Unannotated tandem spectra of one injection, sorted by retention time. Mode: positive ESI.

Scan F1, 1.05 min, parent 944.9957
944.9838 -> 100, 716.6182 -> 33, 631.7569 -> 32, 567.2538 -> 26, 682.8610 -> 25, 361.8217 -> 23, 800.0581 -> 22, 577.8420 -> 22, 810.6639 -> 22, 836.7651 -> 21, 625.6609 -> 21, 764.7186 -> 20, 795.6895 -> 20, 738.8026 -> 19, 808.5146 -> 19, 697.0899 -> 19, 699.8166 -> 18, 747.7938 -> 17, 725.8541 -> 16, 752.0781 -> 16, 864.3431 -> 16, 701.7374 -> 16, 865.8223 -> 15, 827.1095 -> 14, 930.3962 -> 14, 703.0598 -> 13, 927.5667 -> 13

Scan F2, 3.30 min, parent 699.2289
160.0298 -> 100, 350.1106 -> 30, 191.0720 -> 19, 161.0332 -> 17, 120.0589 -> 11, 310.1806 -> 11, 664.9078 -> 11, 114.0217 -> 9, 113.0197 -> 9, 406.0651 -> 9, 162.0469 -> 9, 546.2313 -> 8, 351.1061 -> 8, 635.8904 -> 8, 478.9588 -> 8, 578.0901 -> 8, 288.0696 -> 7, 352.1089 -> 7, 324.0214 -> 7, 540.1804 -> 7, 643.0942 -> 7, 133.0677 -> 7, 432.9385 -> 7, 467.9978 -> 7, 177.1028 -> 7, 351.9895 -> 7, 149.0616 -> 6, 293.2041 -> 6, 536.0394 -> 6, 201.1051 -> 6, 221.1437 -> 6, 530.8328 -> 6, 519.9835 -> 6, 151.9960 -> 6, 394.0850 -> 6, 372.0611 -> 6

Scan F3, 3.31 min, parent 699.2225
160.0307 -> 100, 191.0730 -> 21, 350.1109 -> 18, 133.0713 -> 10, 352.1125 -> 9, 162.0302 -> 8, 161.0300 -> 7, 523.0523 -> 7, 661.9328 -> 7, 332.0648 -> 6, 594.1352 -> 6, 119.8346 -> 6, 176.0540 -> 6, 394.0706 -> 6, 548.9991 -> 6, 87.0256 -> 6, 116.0368 -> 6, 544.7919 -> 6, 114.0255 -> 5, 177.0961 -> 5, 213.0594 -> 5, 359.0814 -> 5, 416.8312 -> 5, 102.9442 -> 5, 132.9301 -> 5, 192.0743 -> 5, 186.1121 -> 5, 657.3327 -> 5, 283.1410 -> 5, 337.0865 -> 5, 568.9591 -> 5, 395.0760 -> 5, 89.0427 -> 5, 139.0224 -> 5, 203.9910 -> 5, 550.2481 -> 5

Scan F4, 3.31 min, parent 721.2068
372.0936 -> 100, 373.0949 -> 26, 294.1179 -> 17, 374.1008 -> 17, 375.0946 -> 16, 213.0542 -> 13, 252.2380 -> 13, 491.0812 -> 13, 495.8859 -> 13, 373.1432 -> 11, 419.0542 -> 11, 386.0832 -> 11, 240.0777 -> 11, 394.0859 -> 11, 133.0608 -> 11, 294.1682 -> 11, 536.9648 -> 11, 229.0956 -> 11, 328.2936 -> 11, 265.2293 -> 10, 622.0656 -> 10, 626.6404 -> 10, 613.9757 -> 10, 332.8188 -> 10, 462.0134 -> 10, 182.0124 -> 10, 335.0384 -> 10, 717.3788 -> 9, 267.1592 -> 9, 349.0158 -> 9, 610.0562 -> 9, 296.1183 -> 9, 520.7679 -> 9, 586.0322 -> 9, 486.0150 -> 8, 465.0651 -> 8

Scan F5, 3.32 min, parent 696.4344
160.0293 -> 100, 191.0712 -> 29, 350.1104 -> 24, 351.1154 -> 14, 192.0790 -> 12, 221.1289 -> 11, 131.0594 -> 9, 197.0909 -> 9, 575.2926 -> 9, 350.1420 -> 8, 161.0387 -> 8, 545.0842 -> 7, 177.1022 -> 7, 333.0836 -> 7, 133.0714 -> 7, 347.1835 -> 7, 309.1870 -> 6, 394.0809 -> 6, 304.0976 -> 6, 251.1814 -> 6, 370.2304 -> 6, 591.3475 -> 6, 542.0855 -> 6, 679.4067 -> 6, 395.0840 -> 6, 287.0852 -> 6, 396.9987 -> 6, 424.0869 -> 6, 499.9002 -> 6, 547.7515 -> 6, 622.0408 -> 5, 296.1183 -> 5, 473.0126 -> 5, 454.0364 -> 5, 219.1261 -> 5, 609.1481 -> 5

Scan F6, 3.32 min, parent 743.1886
394.0759 -> 100, 395.0811 -> 37, 133.0264 -> 16, 134.0718 -> 15, 396.0702 -> 14, 133.0677 -> 13, 351.7694 -> 13, 203.9917 -> 13, 395.1314 -> 13, 298.9988 -> 12, 424.0418 -> 12, 320.0494 -> 12, 378.0901 -> 11, 494.1123 -> 11, 353.3073 -> 11, 412.1203 -> 10, 527.1248 -> 10, 223.0101 -> 10, 369.9130 -> 10, 554.1113 -> 10, 412.0840 -> 10, 435.1086 -> 10, 394.1244 -> 9, 477.1115 -> 9, 709.2451 -> 9, 707.1555 -> 9, 328.8594 -> 9, 543.5398 -> 9, 649.9025 -> 9, 736.1190 -> 9, 631.9713 -> 9, 632.0113 -> 9, 644.0270 -> 9, 324.0607 -> 8, 491.1032 -> 8, 372.0917 -> 8

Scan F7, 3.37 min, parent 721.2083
372.0971 -> 100, 373.0938 -> 29, 213.0518 -> 26, 294.1118 -> 12, 186.1203 -> 12, 507.1177 -> 12, 446.0449 -> 12, 169.1253 -> 11, 282.1852 -> 11, 394.0687 -> 11, 464.0326 -> 11, 134.9896 -> 10, 400.9099 -> 10, 129.0867 -> 10, 295.1100 -> 9, 355.0433 -> 9, 372.1724 -> 9, 374.0762 -> 9, 223.1438 -> 9, 380.2347 -> 9, 465.1038 -> 9, 257.3119 -> 9, 374.8733 -> 9, 371.0495 -> 9, 534.6595 -> 9, 660.1799 -> 8, 410.0285 -> 8, 664.0981 -> 8, 344.9831 -> 8, 354.0439 -> 8, 402.1847 -> 8, 225.1051 -> 8, 633.9620 -> 8, 375.1582 -> 7, 384.0782 -> 7, 478.1282 -> 7

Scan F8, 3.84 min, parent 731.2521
333.0857 -> 100, 223.0976 -> 43, 106.0497 -> 42, 324.1297 -> 35, 334.0875 -> 35, 334.1114 -> 30, 249.0812 -> 28, 382.1352 -> 25, 259.0652 -> 24, 541.1948 -> 18, 160.0289 -> 18, 296.1324 -> 18, 383.1357 -> 18, 208.0974 -> 17, 322.1134 -> 17, 484.1681 -> 15, 483.1613 -> 14, 334.1440 -> 13, 201.0562 -> 13, 195.0589 -> 12, 574.2212 -> 12, 333.1527 -> 12, 573.2149 -> 12, 222.9806 -> 11, 202.0564 -> 11, 235.1106 -> 11, 219.0638 -> 11, 224.1041 -> 11, 232.1025 -> 11, 307.1039 -> 11, 439.1633 -> 11, 488.1871 -> 11, 251.1501 -> 11, 306.1744 -> 11, 137.0557 -> 10, 116.0561 -> 10

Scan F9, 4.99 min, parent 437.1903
437.1899 -> 100, 282.9874 -> 13, 171.0804 -> 11, 233.2640 -> 11, 193.1119 -> 11, 252.0835 -> 10, 356.2132 -> 10, 128.0475 -> 9, 264.9027 -> 8, 233.1426 -> 8, 265.0612 -> 7, 417.2537 -> 7, 337.0977 -> 7, 338.2082 -> 7, 364.9899 -> 7, 294.3116 -> 7, 191.0949 -> 6, 377.2058 -> 6, 211.0793 -> 5, 262.9036 -> 5, 415.7769 -> 5, 184.8181 -> 5, 237.0993 -> 5, 341.3156 -> 5, 269.0800 -> 5

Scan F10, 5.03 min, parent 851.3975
437.1884 -> 100, 438.1950 -> 27, 808.0016 -> 15, 232.9939 -> 14, 554.9684 -> 13, 84.0212 -> 13, 149.0253 -> 12, 291.1722 -> 12, 184.0616 -> 12, 196.0514 -> 11, 304.1638 -> 11, 490.7029 -> 11, 119.0710 -> 11, 398.2636 -> 11, 763.6086 -> 11, 438.3036 -> 10, 89.0405 -> 10, 414.4201 -> 10, 439.2094 -> 10, 313.2414 -> 10, 491.2270 -> 10, 705.0959 -> 10, 838.3530 -> 10, 71.9780 -> 10, 363.1995 -> 10, 437.5298 -> 10, 644.2950 -> 10, 681.2361 -> 10, 225.1560 -> 9, 513.2921 -> 9, 602.5822 -> 9, 239.2439 -> 9, 356.1606 -> 9, 742.8606 -> 9, 195.0506 -> 9, 656.7676 -> 9

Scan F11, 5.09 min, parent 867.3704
453.1657 -> 100, 454.1644 -> 29, 455.1674 -> 19, 437.1878 -> 8, 453.0269 -> 4, 776.8880 -> 4

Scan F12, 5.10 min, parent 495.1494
437.1895 -> 100, 438.1891 -> 49, 439.1943 -> 13, 149.1175 -> 11, 229.1108 -> 10, 135.0636 -> 10, 259.1714 -> 9, 222.1146 -> 9, 349.0866 -> 8, 291.1247 -> 8, 437.2803 -> 8, 245.1270 -> 7, 353.2029 -> 7, 392.9652 -> 7, 160.9984 -> 7, 303.1142 -> 6, 318.2575 -> 6, 253.0788 -> 6, 345.0535 -> 6, 268.9072 -> 6, 438.2536 -> 6, 287.8842 -> 5, 369.9554 -> 5, 301.9385 -> 5, 288.7822 -> 4, 276.1071 -> 4

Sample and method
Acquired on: maXis
Sample: run type: blank; method: C18 reversed-phase, positive ESI, maXis qTOF
Title: Cross Sectional CF Sputum Samples
Tags: cystic fibrosis, sputum
